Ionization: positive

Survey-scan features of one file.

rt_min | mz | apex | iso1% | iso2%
0.92 | 448.150 | 6.9e1 | - | -
0.92 | 399.989 | 6.7e1 | - | -
0.92 | 163.058 | 6.6e1 | - | -
0.92 | 398.997 | 6.4e1 | - | -
0.92 | 279.041 | 6.3e1 | - | -
0.92 | 506.109 | 6.3e1 | - | -
0.92 | 335.061 | 6.1e1 | - | -
0.92 | 189.038 | 5.7e1 | - | -
0.92 | 141.015 | 3.8e1 | - | -
0.93 | 679.061 | 1.6e2 | - | -
0.93 | 332.125 | 1.5e2 | - | -
0.93 | 515.056 | 1.2e2 | - | -
0.93 | 534.145 | 1.0e2 | - | -
0.93 | 667.117 | 9.1e1 | - | -
0.93 | 124.037 | 9.1e1 | - | -
0.93 | 715.014 | 7.6e1 | - | -
0.93 | 931.131 | 7.5e1 | - | -
0.93 | 1036.096 | 6.9e1 | - | -
0.93 | 1371.173 | 5.7e1 | - | -
0.93 | 1211.176 | 5.1e1 | - | -
0.93 | 1271.140 | 4.8e1 | - | -
0.93 | 321.044 | 4.5e1 | - | -
0.93 | 531.032 | 4.4e1 | - | -
0.94 | 650.195 | 9.6e1 | - | -
0.94 | 756.064 | 9.0e1 | - | -
0.94 | 613.152 | 8.4e1 | - | -
0.94 | 1284.145 | 6.6e1 | - | -
0.94 | 940.108 | 6.5e1 | - | -
0.94 | 942.050 | 5.8e1 | - | -
0.94 | 741.089 | 4.9e1 | - | -
0.94 | 115.036 | 4.8e1 | - | -
0.95 | 544.066 | 1.4e2 | - | -
0.95 | 1064.106 | 8.4e1 | - | -
0.95 | 1047.166 | 7.0e1 | - | -
0.96 | 1104.065 | 1.1e2 | - | -
0.96 | 814.169 | 7.8e1 | - | -
0.96 | 1229.931 | 7.4e1 | - | -
0.96 | 340.078 | 6.6e1 | - | -
0.96 | 162.019 | 5.3e1 | - | -
0.96 | 1012.146 | 5.0e1 | - | -
